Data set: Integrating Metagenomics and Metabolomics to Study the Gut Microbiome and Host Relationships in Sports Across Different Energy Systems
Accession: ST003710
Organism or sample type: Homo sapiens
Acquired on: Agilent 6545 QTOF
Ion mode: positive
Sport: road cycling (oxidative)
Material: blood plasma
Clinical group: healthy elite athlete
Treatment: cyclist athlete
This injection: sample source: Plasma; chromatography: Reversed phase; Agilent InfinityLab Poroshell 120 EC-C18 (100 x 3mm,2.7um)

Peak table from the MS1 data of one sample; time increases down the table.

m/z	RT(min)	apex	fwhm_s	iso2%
155.070	16.68	4.0e3	16	-
826.626	16.68	3.6e3	23	-
565.568	16.68	3.1e3	42	-
687.202	16.68	2.1e3	36	-
753.572	16.69	2.1e3	5	-
425.363	16.71	6.0e3	15	-
135.117	16.71	2.3e3	16	-
791.625	16.71	2.1e3	34	-
704.521	16.71	1.9e3	10	-
419.352	16.71	1.7e3	17	-
129.019	16.71	1.7e3	10	-
792.702	16.71	1.4e3	4	-
746.569	16.73	7.9e3	80	-
926.270	16.73	2.6e3	12	-
836.670	16.73	2.3e3	5	-
434.326	16.73	1.8e3	5	-
815.579	16.73	1.6e3	9	-
393.322	16.73	1.5e3	7	-
121.028	16.74	3.4e3	17	-
556.443	16.74	1.7e3	17	-
684.204	16.76	8.2e3	40	-
654.606	16.76	6.2e3	7	-
718.535	16.76	3.8e3	234	-
85.101	16.76	2.1e3	24	-
458.349	16.76	2.1e3	58	-
850.609	16.76	1.8e3	13	-
441.321	16.76	1.7e3	12	-
310.311	16.76	1.6e3	19	-
728.524	16.78	4.7e3	28	-
924.272	16.78	3.1e3	14	-
776.577	16.78	2.9e3	37	-
579.460	16.78	2.6e3	4	-
888.487	16.78	1.8e3	13	-
227.201	16.78	1.5e3	19	-
676.548	16.78	1.5e3	7	-
964.437	16.78	1.3e3	9	-
251.201	16.79	4.3e3	4	-
501.378	16.79	1.8e3	4	-
824.770	16.79	1.7e3	8	-
550.630	16.79	1.3e3	6	-
567.421	16.81	6.4e3	6	-
305.304	16.81	5.5e3	156	-
496.422	16.81	4.7e3	14	-
992.752	16.81	4.3e3	79	-
497.424	16.81	4.1e3	10	-
476.366	16.81	3.2e3	7	-
585.431	16.81	3.1e3	8	-
776.605	16.81	2.1e3	35	-
779.535	16.81	2.0e3	10	-
587.455	16.81	1.8e3	5	-
485.350	16.81	1.7e3	7	-
717.558	16.81	1.6e3	8	-
922.471	16.81	1.6e3	17	-
488.395	16.83	3.4e3	6	-
327.254	16.83	2.8e3	8	-
743.609	16.83	2.1e3	9	-
740.559	16.83	2.1e3	43	-
680.619	16.83	2.0e3	6	-
95.086	16.83	2.0e3	12	-
543.430	16.83	2.0e3	34	-
675.510	16.83	1.9e3	31	-
524.447	16.83	1.9e3	7	-
826.570	16.83	1.8e3	12	-
503.378	16.83	1.7e3	8	-
445.369	16.83	1.5e3	8	-
768.706	16.83	1.5e3	14	-
521.423	16.84	5.9e3	4	-
858.651	16.84	4.3e3	5	-
547.403	16.84	3.9e3	47	-
929.481	16.84	2.8e3	39	-
543.402	16.84	2.5e3	14	-
656.580	16.84	2.2e3	8	-
702.415	16.84	2.0e3	18	-
256.300	16.84	2.0e3	16	-
686.202	16.86	4.4e3	41	-
898.650	16.86	2.4e3	57	-
123.117	16.86	2.1e3	11	-
738.573	16.88	3.1e3	27	-
694.497	16.88	2.8e3	18	-
590.453	16.88	2.7e3	10	-
801.617	16.88	1.7e3	15	-
540.448	16.89	5.7e3	10	-
637.502	16.89	4.5e3	5	-
841.488	16.89	3.6e3	89	-
851.253	16.89	3.2e3	9	-
454.374	16.89	3.2e3	167	-
821.658	16.89	1.7e3	7	-
850.252	16.91	3.1e3	12	-
729.526	16.91	2.8e3	26	-
751.561	16.91	2.8e3	27	-
607.392	16.93	6.1e3	25	-
591.460	16.93	5.5e3	16	-
701.411	16.93	4.2e3	23	-
802.579	16.93	2.6e3	11	-
904.478	16.93	2.6e3	51	-
721.508	16.93	2.3e3	14	-
1046.794	16.93	2.2e3	16	-
777.581	16.93	2.1e3	22	-
796.737	16.93	1.8e3	14	-
840.587	16.93	1.6e3	5	-
858.497	16.94	1.0e4	85	-
682.489	16.94	4.3e3	27	-
671.468	16.94	3.3e3	13	-
976.496	16.94	2.1e3	19	-
999.290	16.94	2.1e3	33	-
545.410	16.94	2.1e3	11	-
720.555	16.94	2.0e3	8	-
803.593	16.94	1.6e3	9	-
584.425	16.96	4.7e3	5	-
768.669	16.96	3.5e3	14	-
932.508	16.96	2.7e3	53	-
434.361	16.96	2.7e3	5	-
507.428	16.96	2.6e3	4	-
233.154	16.96	2.3e3	9	-
924.483	16.96	2.0e3	19	-
898.314	16.96	2.0e3	11	-
778.584	16.96	1.9e3	15	-
726.571	16.98	8.8e3	5	-
485.383	16.98	3.1e3	5	-
826.552	16.98	2.1e3	8	-
887.528	16.98	2.1e3	19	-
739.576	16.98	2.1e3	10	-
805.616	16.98	1.9e3	7	-
800.561	16.98	1.6e3	6	-
615.460	16.99	9.1e3	7	-
593.478	16.99	8.4e3	13	-
569.421	16.99	7.6e3	4	-
436.400	16.99	6.6e3	5	-
584.474	16.99	6.1e3	7	-
463.400	16.99	5.1e3	4	-
163.112	16.99	2.3e3	17	-
930.490	16.99	2.1e3	55	-
548.468	16.99	2.0e3	10	-
283.263	16.99	1.8e3	27	-
854.289	16.99	1.8e3	35	-
883.307	16.99	1.7e3	15	-
375.348	17.01	8.6e3	6	-
688.501	17.01	5.2e3	5	-
586.452	17.01	4.4e3	84	-
844.619	17.01	2.3e3	15	-
447.345	17.01	2.2e3	9	-
704.523	17.01	2.2e3	14	-
457.351	17.01	2.2e3	5	-
774.272	17.01	2.1e3	24	-
105.070	17.01	1.9e3	5	-
862.513	17.01	1.4e3	7	-
764.595	17.02	4.3e3	33	-
839.233	17.02	2.5e3	15	-
694.547	17.02	2.5e3	11	-
415.038	17.02	2.4e3	4	-
868.514	17.02	1.8e3	14	-
748.536	17.02	1.8e3	9	-
862.627	17.04	9.3e3	8	19
549.411	17.04	7.2e3	5	-
177.055	17.04	7.0e3	17	-
666.465	17.04	5.6e3	26	-
431.353	17.04	4.7e3	10	-
541.368	17.04	3.4e3	14	-
884.610	17.04	3.3e3	9	-
149.059	17.04	3.2e3	24	-
696.615	17.04	2.8e3	8	-
866.501	17.04	1.6e3	15	-
559.473	17.06	7.0e3	28	23
628.501	17.06	4.7e3	8	-
107.049	17.06	4.0e3	16	-
633.453	17.06	3.7e3	28	-
1067.647	17.06	2.4e3	35	-
549.450	17.06	2.1e3	9	-
416.390	17.06	2.0e3	6	-
640.588	17.06	1.7e3	8	-
428.367	17.07	3.2e3	6	-
391.357	17.07	3.0e3	10	-
119.085	17.07	1.9e3	22	-
672.528	17.09	3.1e3	12	-
867.371	17.11	9.2e3	4	-
1070.718	17.11	8.4e3	4	-
631.165	17.11	7.7e3	4	-
605.236	17.11	6.8e3	6	-
242.104	17.11	6.7e3	4	-
1064.671	17.11	6.7e3	4	64
255.113	17.11	6.7e3	4	-
1068.702	17.11	6.2e3	4	-
667.186	17.11	6.0e3	4	-
271.145	17.11	4.8e3	5	-
256.120	17.11	4.4e3	4	-
253.097	17.11	4.3e3	5	-
285.121	17.11	4.1e3	4	-
227.118	17.11	3.9e3	4	-
623.228	17.11	3.7e3	4	-
225.103	17.11	3.6e3	4	-
297.243	17.11	2.4e3	10	-
884.637	17.11	1.8e3	12	-
637.160	17.12	4.0e3	5	-
642.153	17.12	2.8e3	5	-
579.125	17.12	2.5e3	50	-
883.975	17.12	2.2e3	25	-
577.127	17.14	7.4e3	47	-
462.416	17.14	6.4e3	4	-
489.416	17.14	4.2e3	4	-
819.610	17.16	8.8e3	24	-
279.232	17.16	8.6e3	19	-
505.426	17.16	7.0e3	5	-
445.389	17.16	5.3e3	6	-
553.485	17.16	5.2e3	5	-
545.418	17.16	4.5e3	17	-
467.373	17.16	3.7e3	6	-
402.359	17.16	2.9e3	45	-
535.472	17.16	2.7e3	4	-
223.064	17.16	2.5e3	7	-
139.112	17.16	2.0e3	13	-
420.320	17.16	1.9e3	4	-
840.636	17.16	1.9e3	28	-
631.483	17.16	1.8e3	12	-
385.348	17.16	1.7e3	7	-
824.558	17.17	9.2e3	12	-
725.558	17.17	8.4e3	6	-
816.590	17.17	8.0e3	6	-
597.450	17.17	7.9e3	12	-
814.574	17.17	7.3e3	5	-
523.438	17.17	6.6e3	8	-
751.570	17.17	6.5e3	8	-
826.539	17.17	5.8e3	6	-
752.522	17.17	5.2e3	5	-
401.364	17.17	4.4e3	6	-
695.510	17.17	4.4e3	6	-
840.590	17.17	3.9e3	7	-
835.664	17.17	3.8e3	6	-
826.566	17.17	3.6e3	6	-
723.541	17.17	3.3e3	6	-
559.517	17.17	3.0e3	11	-
818.511	17.17	2.8e3	19	-
842.603	17.17	2.8e3	4	-
712.544	17.17	2.8e3	5	-
829.610	17.17	2.8e3	10	-
590.451	17.17	2.8e3	16	-
383.332	17.17	2.7e3	11	-
844.527	17.17	2.7e3	10	-
102.091	17.17	2.7e3	38	-
543.403	17.17	2.6e3	29	-
753.588	17.17	2.5e3	7	-
791.627	17.17	2.5e3	22	-
859.602	17.17	2.5e3	11	-
212.238	17.17	2.4e3	52	-
850.567	17.17	2.4e3	11	-
740.555	17.17	2.4e3	19	-
557.457	17.19	6.7e3	14	-
333.335	17.19	4.7e3	128	-
535.378	17.19	3.3e3	7	-
163.148	17.19	3.0e3	6	-
1072.309	17.19	2.8e3	24	-
820.526	17.19	2.7e3	12	-
860.618	17.19	2.7e3	19	-
682.545	17.19	2.6e3	11	-
399.251	17.19	2.5e3	109	-
753.568	17.19	2.2e3	9	-
849.552	17.19	2.1e3	4	-
932.508	17.21	3.6e3	25	-
107.086	17.21	2.6e3	8	-
769.673	17.21	2.3e3	15	-
613.442	17.21	2.2e3	6	-
580.434	17.21	2.2e3	12	-
898.316	17.21	2.1e3	14	-
792.669	17.21	2.0e3	18	-
537.536	17.22	6.3e3	23	-
840.487	17.22	5.2e3	81	-
564.471	17.22	3.7e3	24	-
799.662	17.22	2.8e3	10	-
868.514	17.22	2.5e3	24	-
794.722	17.22	2.2e3	10	-
699.597	17.24	3.5e3	74	-
184.087	17.24	3.0e3	24	-
758.222	17.26	4.0e3	58	-
577.518	17.26	3.6e3	11	-
924.483	17.26	2.6e3	20	-
869.300	17.26	2.5e3	32	-
587.451	17.26	2.2e3	34	-
850.668	17.26	2.0e3	17	-
850.608	17.26	2.0e3	26	-
563.468	17.27	8.8e3	19	-
883.495	17.27	6.8e3	43	-
902.463	17.27	3.2e3	41	-
445.369	17.27	2.9e3	15	-
854.654	17.27	2.5e3	9	-
883.975	17.27	2.2e3	22	-
863.791	17.27	2.0e3	10	-
736.577	17.27	1.7e3	16	-
410.348	17.27	1.7e3	9	-
595.434	17.29	5.5e3	6	-
630.480	17.29	3.8e3	137	-
429.374	17.29	3.8e3	27	-
578.127	17.29	3.8e3	50	-
883.641	17.29	3.3e3	61	-
575.502	17.29	2.5e3	5	-
854.290	17.29	2.2e3	13	-
885.512	17.29	2.0e3	19	-
1074.307	17.29	1.8e3	26	-
930.491	17.29	1.7e3	17	-
573.452	17.31	7.4e3	5	-
357.068	17.31	3.4e3	50	-
898.463	17.31	3.3e3	43	-
878.480	17.31	2.7e3	90	-
800.671	17.31	2.4e3	20	-
828.608	17.31	2.2e3	16	-
733.611	17.31	2.1e3	14	-
556.444	17.31	1.6e3	8	-
970.741	17.32	4.3e3	55	-
824.770	17.32	2.4e3	48	-
903.467	17.32	2.1e3	16	-
777.580	17.32	1.8e3	15	-
93.034	17.34	8.1e3	5	-
279.160	17.34	6.9e3	5	-
1067.647	17.34	2.7e3	40	-
924.016	17.34	2.6e3	37	-
883.304	17.34	1.7e3	19	-
121.039	17.36	8.4e3	5	-
284.332	17.36	6.6e3	144	-
571.433	17.36	2.6e3	30	-
610.503	17.36	2.4e3	4	-
866.501	17.36	2.3e3	18	-
790.690	17.36	1.8e3	8	-
809.741	17.36	1.6e3	15	-
405.373	17.37	4.4e3	4	-
435.349	17.37	4.3e3	6	-
876.802	17.37	3.4e3	48	-
929.266	17.37	3.3e3	13	-
355.285	17.37	2.9e3	9	-
592.464	17.37	2.7e3	6	-
597.499	17.37	2.2e3	5	-
748.581	17.37	2.1e3	10	-
633.474	17.37	2.1e3	7	-
550.415	17.37	2.0e3	8	-
825.656	17.37	1.9e3	15	-
1073.310	17.37	1.8e3	16	-
855.577	17.39	7.0e3	15	-
888.804	17.39	6.8e3	50	-
356.071	17.39	5.1e3	50	-
993.256	17.39	4.3e3	65	-
591.431	17.39	2.8e3	35	-
868.630	17.39	2.3e3	52	-
887.530	17.39	2.2e3	33	-
728.554	17.39	2.2e3	8	-
796.737	17.39	2.2e3	28	-
815.579	17.39	1.6e3	10	-
838.237	17.40	8.3e3	35	-
906.494	17.40	7.5e3	43	-
101.060	17.40	7.2e3	5	-
393.298	17.40	6.6e3	5	-
371.316	17.40	6.2e3	6	-
516.424	17.40	5.8e3	12	-
111.044	17.40	5.5e3	6	-
586.453	17.40	4.5e3	41	-
768.670	17.40	4.5e3	13	-
971.744	17.40	3.8e3	57	-
766.692	17.40	3.7e3	20	-
854.624	17.40	3.5e3	44	-
549.410	17.40	3.1e3	13	-
271.320	17.40	3.1e3	125	-
393.321	17.40	2.5e3	18	-
851.790	17.40	2.4e3	47	-
575.499	17.40	2.0e3	9	-
726.572	17.40	2.0e3	9	-
854.171	17.40	1.9e3	24	-
297.242	17.40	1.7e3	9	-
902.817	17.40	1.6e3	6	-
601.527	17.42	6.3e3	8	-
772.275	17.42	3.6e3	63	-
900.801	17.42	3.1e3	60	-
773.275	17.42	2.9e3	58	-
721.587	17.42	2.6e3	51	-
283.264	17.42	1.8e3	7	-
848.772	17.44	4.8e3	42	-
949.469	17.44	4.4e3	41	-
874.786	17.44	4.0e3	36	-
886.525	17.44	3.9e3	66	-
298.379	17.44	2.2e3	14	-
728.581	17.44	2.1e3	16	-
856.715	17.44	2.0e3	5	-
567.463	17.45	6.0e3	5	-
896.453	17.45	5.6e3	43	-
850.786	17.45	3.8e3	51	-
629.380	17.45	3.8e3	27	-
799.183	17.45	2.9e3	43	-
877.804	17.45	2.2e3	31	-
823.758	17.45	2.2e3	17	-
776.613	17.45	2.0e3	8	-
589.445	17.47	9.2e3	5	-
579.499	17.47	7.5e3	6	-
815.215	17.47	4.9e3	35	-
327.382	17.47	3.8e3	117	-
561.488	17.47	3.4e3	35	-
533.449	17.47	2.4e3	15	-
888.486	17.47	2.3e3	54	-
537.396	17.49	6.5e3	16	-
515.415	17.49	6.4e3	19	-
567.418	17.49	5.4e3	14	-
599.464	17.49	3.8e3	32	-
532.440	17.49	3.8e3	21	-
817.213	17.49	3.5e3	45	-
862.787	17.49	3.4e3	42	-
800.184	17.49	2.7e3	31	-
